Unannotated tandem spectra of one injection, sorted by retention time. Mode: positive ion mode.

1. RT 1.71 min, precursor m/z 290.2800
strong (>30%): 273.045
medium (5-30%): 185.128 204.005 204.946 215.178 219.246 227.250 234.297 249.103 262.298

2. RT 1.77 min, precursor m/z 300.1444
strong (>30%): 282.117 283.186
medium (5-30%): 167.130 199.049 213.059 234.806 240.963 258.057 259.169 264.309

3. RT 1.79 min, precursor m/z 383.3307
strong (>30%): 365.187
medium (5-30%): 162.890 211.133 238.745 271.271 300.935 323.023 324.080 339.243 366.128

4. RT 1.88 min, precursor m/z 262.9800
strong (>30%): 105.001 132.102 245.193
medium (5-30%): 128.965 181.000 205.090
weak (<5%): 165.076 203.178 204.119 221.217

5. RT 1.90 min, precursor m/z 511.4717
strong (>30%): 311.188 329.321 502.942
medium (5-30%): 425.860 426.911 428.802 451.187 466.738 493.237 494.242

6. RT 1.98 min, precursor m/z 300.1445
strong (>30%): 241.051 282.145 283.084
medium (5-30%): 207.239 212.093 218.926 238.180 242.077 255.208 277.073

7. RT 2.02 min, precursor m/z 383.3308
strong (>30%): 322.904 365.336
medium (5-30%): 157.143 163.165 247.310 257.105 299.012 324.150 325.203 338.876

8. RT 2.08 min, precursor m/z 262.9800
strong (>30%): 105.056 132.071 245.207
medium (5-30%): 95.107 189.218 217.202 220.257 221.204 246.072
weak (<5%): 129.028

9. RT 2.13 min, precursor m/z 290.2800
strong (>30%): 273.014
medium (5-30%): 184.887 204.944 205.935 226.907 230.912 245.024 249.164
weak (<5%): 169.083 263.277

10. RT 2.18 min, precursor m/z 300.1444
strong (>30%): 282.291 283.240
medium (5-30%): 82.076 186.090 213.219 226.235 240.923 244.220 254.212 264.105

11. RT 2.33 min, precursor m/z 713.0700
strong (>30%): 615.283 681.328 695.375
medium (5-30%): 544.223 561.360 676.926 679.452 680.430 694.380 696.362

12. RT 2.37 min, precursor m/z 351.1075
strong (>30%): 210.250 211.138 304.351 305.329 331.271
medium (5-30%): 205.222 248.261 293.355 308.272 319.036

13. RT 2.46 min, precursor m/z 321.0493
strong (>30%): 195.034 277.205
medium (5-30%): 279.073 303.258
weak (<5%): 165.044 179.067

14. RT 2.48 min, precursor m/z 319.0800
strong (>30%): 301.082 302.191
medium (5-30%): 202.130 259.119 260.208 263.108 273.275 283.223 284.259 287.088

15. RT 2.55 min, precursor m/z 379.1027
strong (>30%): 321.021 370.783
medium (5-30%): 287.332 291.225 292.103 296.938 319.106 347.165 361.266 362.300

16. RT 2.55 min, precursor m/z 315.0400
strong (>30%): 315.037
medium (5-30%): 283.011
weak (<5%): 118.987 219.039 227.118 255.113 269.129 287.139 297.123 300.111

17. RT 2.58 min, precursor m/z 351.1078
strong (>30%): 171.214 268.908 292.976 307.223 333.365
medium (5-30%): 218.276 293.916 309.182 319.259 334.303

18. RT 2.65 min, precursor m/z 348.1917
strong (>30%): 261.049 290.301 300.237 330.321 340.313
medium (5-30%): 279.306 306.181 316.281 331.295 345.263

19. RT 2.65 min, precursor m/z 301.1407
strong (>30%): 255.113
medium (5-30%): 128.954 241.097 245.078 272.148 283.108
weak (<5%): 219.099 241.144

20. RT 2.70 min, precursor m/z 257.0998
strong (>30%): 159.007 211.171 239.136
medium (5-30%): 117.108 175.096 183.233 225.112 229.124 238.220 240.169

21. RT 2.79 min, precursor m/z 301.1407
strong (>30%): 301.143
medium (5-30%): 128.954 255.113
weak (<5%): 139.113 241.144 245.078 256.116 272.148 283.108 284.112

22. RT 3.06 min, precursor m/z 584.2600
strong (>30%): 286.122 299.133 567.311
medium (5-30%): 297.131 298.149 300.197 511.246 525.274 540.316 566.330

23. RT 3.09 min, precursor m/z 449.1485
strong (>30%): 337.024 393.086
medium (5-30%): 260.992 449.149
weak (<5%): 367.080

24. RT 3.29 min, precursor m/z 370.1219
strong (>30%): 322.106
medium (5-30%): 135.144 189.147 243.178 283.218 287.245 294.088 338.158 352.349 353.285

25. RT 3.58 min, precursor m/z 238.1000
strong (>30%): 162.200 166.099 180.173 220.230 221.217
medium (5-30%): 90.106 178.173 179.171 195.997 211.267

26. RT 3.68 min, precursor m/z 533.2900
strong (>30%): 469.185 473.235 501.200 515.253 516.380
medium (5-30%): 443.162 447.977 451.060 497.277 524.832

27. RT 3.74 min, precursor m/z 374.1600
strong (>30%): 176.082 374.156
medium (5-30%): 177.086
weak (<5%): 148.051

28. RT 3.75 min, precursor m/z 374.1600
strong (>30%): 176.042
medium (5-30%): 148.037 177.032 338.051
weak (<5%): 178.048 294.328 356.168 357.253

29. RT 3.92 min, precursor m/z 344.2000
strong (>30%): 285.240 327.174
medium (5-30%): 85.117 165.140 262.949 284.333 286.284 326.184
weak (<5%): 94.089 183.042

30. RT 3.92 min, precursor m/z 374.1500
strong (>30%): 176.082
medium (5-30%): 177.086
weak (<5%): 148.050

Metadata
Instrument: LTQ Velos ETD
Run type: pooled QC
Method: LC-MS/MS lipidomics, positive mode
Project: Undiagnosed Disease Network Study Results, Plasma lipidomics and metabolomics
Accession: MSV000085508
